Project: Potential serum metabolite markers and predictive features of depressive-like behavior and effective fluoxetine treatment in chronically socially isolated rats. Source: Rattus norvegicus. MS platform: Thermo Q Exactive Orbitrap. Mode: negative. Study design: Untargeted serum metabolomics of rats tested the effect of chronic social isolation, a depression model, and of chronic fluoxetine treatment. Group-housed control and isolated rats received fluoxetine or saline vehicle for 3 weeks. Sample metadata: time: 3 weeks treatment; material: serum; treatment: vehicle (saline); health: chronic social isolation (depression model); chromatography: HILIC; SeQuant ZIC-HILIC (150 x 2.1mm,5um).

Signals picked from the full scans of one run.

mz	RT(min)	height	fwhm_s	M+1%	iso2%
122.0009	21.62	1.0e4	66	-	-
215.0104	21.62	7.0e3	102	-	-
75.0090	21.73	3.7e5	26	-	-
126.9374	21.73	3.6e5	20	-	-
72.9932	21.73	3.1e4	95	-	-
61.9882	21.78	4.9e5	16	-	-
135.0771	21.78	2.1e4	310	-	-
77.0153	21.78	9.6e3	33	-	-
130.9588	21.78	8.0e3	79	-	-
172.9865	21.78	7.4e3	49	-	-
101.0254	21.84	2.4e5	69	-	-
122.0260	21.84	1.2e5	932	-	-
163.8406	21.84	1.6e4	59	-	-
95.0257	21.84	1.3e4	208	-	-
174.8657	21.84	7.7e3	36	-	-
336.8587	21.89	1.7e5	13	-	-
235.9264	21.89	1.3e5	13	-	-
89.0029	21.89	7.1e4	49	-	-
352.8535	21.89	5.3e4	30	-	-
89.0345	21.89	5.3e4	43	-	-
115.0162	21.89	2.4e4	754	-	-
166.8341	21.89	2.2e4	108	-	-
192.9333	21.89	1.1e4	325	-	-
89.0330	21.95	4.5e4	33	-	-
160.8979	21.95	3.5e4	168	-	-
73.0296	21.95	2.1e4	79	-	-
116.9084	22.00	2.7e5	76	-	-
91.0293	22.00	2.6e5	56	-	-
120.9025	22.00	8.0e4	17	-	-
221.0127	22.00	2.0e4	92	-	-
186.0464	22.00	1.3e4	108	-	-
229.9526	22.00	1.2e4	125	-	-
212.9023	22.00	7.2e3	53	-	-
89.0226	22.06	3.4e5	20	-	-
292.9866	22.06	1.3e4	92	-	-
142.9543	22.06	9.1e3	59	-	-
173.1190	22.06	8.2e3	260	-	-
87.0207	22.06	7.1e3	27	-	-
89.0474	22.11	8.0e4	43	-	-
89.0019	22.11	5.5e4	17	-	-
